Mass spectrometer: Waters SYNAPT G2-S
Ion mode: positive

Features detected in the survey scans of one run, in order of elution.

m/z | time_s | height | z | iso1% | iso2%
827.357 | 672 | 2.5e3 | - | - | -
834.825 | 672 | 2.3e3 | - | - | -
411.324 | 676 | 7.6e3 | - | - | -
173.132 | 676 | 5.1e3 | - | - | -
161.132 | 676 | 4.9e3 | - | - | -
848.668 | 676 | 4.3e3 | - | - | -
849.550 | 676 | 3.6e3 | - | - | -
846.407 | 676 | 3.6e3 | - | - | -
848.399 | 676 | 3.2e3 | - | - | -
846.364 | 676 | 3.2e3 | - | - | -
837.164 | 676 | 3.1e3 | - | - | -
811.408 | 676 | 3.1e3 | - | - | -
826.629 | 676 | 2.9e3 | - | - | -
826.103 | 681 | 3.2e3 | - | - | -
377.228 | 685 | 5.5e3 | - | - | -
373.198 | 685 | 2.3e3 | - | - | -
417.334 | 688 | 7.2e3 | - | - | -
425.302 | 688 | 5.3e3 | - | - | -
187.148 | 688 | 4.5e3 | - | - | -
846.278 | 688 | 3.4e3 | - | - | -
577.276 | 688 | 3.2e3 | - | - | -
407.293 | 688 | 2.7e3 | - | - | -
381.313 | 693 | 8.1e3 | - | - | -
145.101 | 693 | 6.6e3 | - | - | -
247.168 | 693 | 5.3e3 | - | - | -
631.342 | 693 | 4.4e3 | - | - | -
211.148 | 693 | 4.1e3 | - | - | -
215.179 | 693 | 4.1e3 | - | - | -
201.163 | 693 | 3.7e3 | - | - | -
183.116 | 693 | 3.4e3 | - | - | -
128.062 | 693 | 3.4e3 | - | - | -
175.148 | 693 | 3.4e3 | - | - | -
135.117 | 693 | 3.0e3 | - | - | -
189.163 | 693 | 2.4e3 | - | - | -
518.321 | 697 | 8.5e3 | - | - | -
558.314 | 697 | 7.5e3 | - | - | -
313.273 | 697 | 5.9e3 | - | - | -
537.279 | 697 | 3.2e3 | - | - | -
401.227 | 697 | 3.1e3 | - | - | -
553.113 | 697 | 2.6e3 | - | - | -
847.655 | 697 | 1.8e3 | - | - | -
272.936 | 697 | 1.7e3 | - | - | -
595.282 | 702 | 3.9e3 | - | - | -
375.212 | 702 | 3.8e3 | - | - | -
843.856 | 706 | 6.2e3 | - | - | -
847.246 | 706 | 4.9e3 | - | - | -
271.205 | 706 | 4.6e3 | - | - | -
844.249 | 706 | 4.2e3 | - | - | -
843.452 | 706 | 4.0e3 | - | - | -
621.297 | 711 | 6.0e3 | 1 | 44 | -
584.331 | 711 | 5.3e3 | 1 | 42 | -
395.293 | 711 | 4.6e3 | - | - | -
609.298 | 711 | 4.6e3 | - | - | -
431.313 | 711 | 4.6e3 | - | - | -
469.292 | 711 | 4.5e3 | - | - | -
253.194 | 711 | 3.5e3 | - | - | -
333.203 | 711 | 2.3e3 | - | - | -
343.187 | 711 | 1.5e3 | - | - | -
140.069 | 711 | 1.1e3 | - | - | -
546.346 | 715 | 7.0e3 | - | - | -
453.332 | 715 | 6.6e3 | - | - | -
399.212 | 715 | 5.9e3 | - | - | -
350.252 | 715 | 5.7e3 | - | - | -
606.313 | 715 | 5.5e3 | - | - | -
560.330 | 715 | 5.3e3 | 1 | 51 | -
357.203 | 715 | 5.0e3 | - | - | -
563.295 | 715 | 4.5e3 | - | - | -
551.298 | 715 | 4.0e3 | - | - | -
341.208 | 715 | 2.3e3 | - | - | -
351.213 | 715 | 1.8e3 | - | - | -
491.111 | 718 | 6.7e3 | 1 | 39 | -
383.217 | 718 | 6.3e3 | - | - | -
315.052 | 718 | 6.1e3 | 1 | 33 | -
581.305 | 718 | 5.0e3 | - | - | -
194.959 | 718 | 5.0e3 | - | - | -
325.215 | 718 | 3.4e3 | - | - | -
226.985 | 718 | 3.2e3 | - | - | -
196.975 | 718 | 3.1e3 | - | - | -
586.342 | 718 | 3.0e3 | - | - | -
343.225 | 718 | 2.4e3 | - | - | -
273.005 | 718 | 2.4e3 | - | - | -
564.265 | 718 | 1.6e3 | - | - | -
510.315 | 723 | 7.4e3 | - | - | -
165.048 | 723 | 3.9e3 | - | - | -
496.337 | 723 | 3.8e3 | - | - | -
107.086 | 723 | 3.8e3 | - | - | -
327.288 | 723 | 2.9e3 | - | - | -
249.184 | 723 | 2.7e3 | - | - | -
536.331 | 727 | 8.2e3 | - | - | -
339.192 | 727 | 4.3e3 | - | - | -
315.194 | 727 | 2.4e3 | - | - | -
361.199 | 727 | 2.3e3 | - | - | -
645.330 | 727 | 1.7e3 | - | - | -
214.967 | 727 | 1.5e3 | - | - | -
820.523 | 727 | 1.4e3 | - | - | -
401.191 | 727 | 1.2e3 | - | - | -
466.298 | 732 | 5.9e3 | - | - | -
253.996 | 732 | 5.0e3 | - | - | -
582.312 | 732 | 4.7e3 | - | - | -
653.328 | 732 | 3.8e3 | - | - | -
